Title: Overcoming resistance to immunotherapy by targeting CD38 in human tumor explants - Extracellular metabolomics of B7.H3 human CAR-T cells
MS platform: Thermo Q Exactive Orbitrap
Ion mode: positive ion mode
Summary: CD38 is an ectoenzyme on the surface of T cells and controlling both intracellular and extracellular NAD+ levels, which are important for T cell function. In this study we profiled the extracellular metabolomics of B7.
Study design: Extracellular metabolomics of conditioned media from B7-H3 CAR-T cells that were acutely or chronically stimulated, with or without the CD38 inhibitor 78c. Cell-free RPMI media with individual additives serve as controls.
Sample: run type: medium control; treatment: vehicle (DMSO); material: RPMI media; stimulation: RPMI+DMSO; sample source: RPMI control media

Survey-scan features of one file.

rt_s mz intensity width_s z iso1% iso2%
585 384.115 1.1e6 12 - - -
585 194.085 1.1e6 37 - - -
585 315.154 1.1e6 12 - - -
585 175.108 1.0e6 9 - - -
585 154.098 5.7e5 37 - - -
585 107.047 4.6e5 9 - - -
585 233.062 4.5e5 8 - - -
585 115.076 4.1e5 71 - - -
585 139.051 3.7e5 23 - - -
586 110.057 2.5e6 10 - - -
586 205.118 6.7e5 14 - - -
586 252.108 5.0e5 10 - - -
586 273.065 4.4e5 9 - - -
586 152.082 4.4e5 12 - - -
586 169.046 3.6e5 8 - - -
587 235.129 2.9e6 10 1 8 -
587 125.071 2.9e6 28 1 8 -
587 216.063 6.0e5 12 - - -
587 184.027 5.5e5 9 - - -
587 257.077 4.1e5 23 - - -
588 300.645 2.1e6 77 - - -
588 224.067 1.0e6 9 - - -
588 353.119 6.6e5 16 - - -
588 89.071 5.0e5 74 - - -
588 275.073 4.5e5 7 - - -
590 70.065 7.1e5 6 - - -
590 243.074 6.6e5 12 - - -
590 300.130 6.6e5 14 - - -
590 148.050 4.9e5 12 - - -
591 164.092 1.9e6 14 - - -
591 170.043 5.4e5 8 - - -
591 302.135 3.7e5 16 - - -
592 192.025 1.5e6 13 - - -
592 131.034 1.1e6 10 - - -
592 317.083 1.0e6 9 - - -
592 153.071 7.9e5 10 - - -
592 339.065 6.7e5 9 - - -
592 159.070 5.6e5 13 - - -
592 161.081 5.0e5 12 - - -
592 107.066 4.6e5 14 - - -
592 146.154 3.7e5 31 - - -
593 262.051 1.1e6 15 - - -
593 70.065 9.9e5 10 - - -
593 215.114 6.8e5 12 - - -
593 269.026 6.7e5 13 - - -
593 299.037 6.6e5 13 - - -
593 176.095 5.6e5 8 - - -
593 172.061 3.8e5 21 - - -
594 115.087 1.8e6 14 - - -
594 114.055 1.4e6 18 - - -
594 89.055 5.5e5 12 - - -
594 226.038 4.6e5 12 - - -
594 263.124 4.3e5 16 - - -
594 211.057 4.0e5 9 - - -
594 361.060 3.6e5 7 - - -
595 148.055 2.1e6 13 - - -
595 214.059 1.7e6 12 - - -
595 177.101 9.7e5 13 - - -
595 133.097 5.6e5 13 - - -
595 387.191 4.0e5 9 - - -
595 117.074 3.5e5 27 - - -
597 319.161 2.5e6 14 1 12 -
597 249.145 2.3e6 14 1 12 -
597 200.103 9.8e5 14 - - -
597 212.005 7.9e5 13 - - -
597 141.066 6.4e5 16 - - -
597 158.093 4.1e5 15 - - -
598 130.159 2.2e6 106 - - -
598 185.104 9.9e5 12 - - -
598 160.074 5.2e5 14 - - -
599 259.140 2.0e6 20 1 11 -
599 285.120 1.4e6 14 - - -
599 332.193 1.0e6 10 - - -
599 130.098 6.5e5 23 - - -
599 245.077 4.8e5 12 - - -
599 303.067 3.5e5 5 - - -
600 241.130 2.3e6 15 1 14 -
600 271.140 1.3e6 15 - - -
600 321.141 5.1e5 46 - - -
600 200.056 4.1e5 20 - - -
600 245.113 3.7e5 18 - - -
600 161.056 3.6e5 9 - - -
601 134.056 3.8e5 6 - - -
602 273.003 1.9e6 12 - - -
602 178.009 1.5e6 12 - - -
602 263.088 5.9e5 12 - - -
602 109.101 4.4e5 120 - - -
602 218.103 4.4e5 21 - - -
603 238.092 2.1e6 14 1 10 -
603 74.024 2.0e6 9 - - -
603 177.062 1.9e6 9 - - -
603 215.018 1.3e6 9 - - -
603 275.088 1.2e6 13 - - -
603 356.155 1.2e6 15 - - -
603 289.052 7.7e5 8 - - -
603 218.114 7.2e5 10 - - -
603 279.119 5.8e5 16 - - -
603 252.134 4.7e5 17 - - -
603 311.034 4.3e5 8 - - -
603 92.047 4.3e5 9 - - -
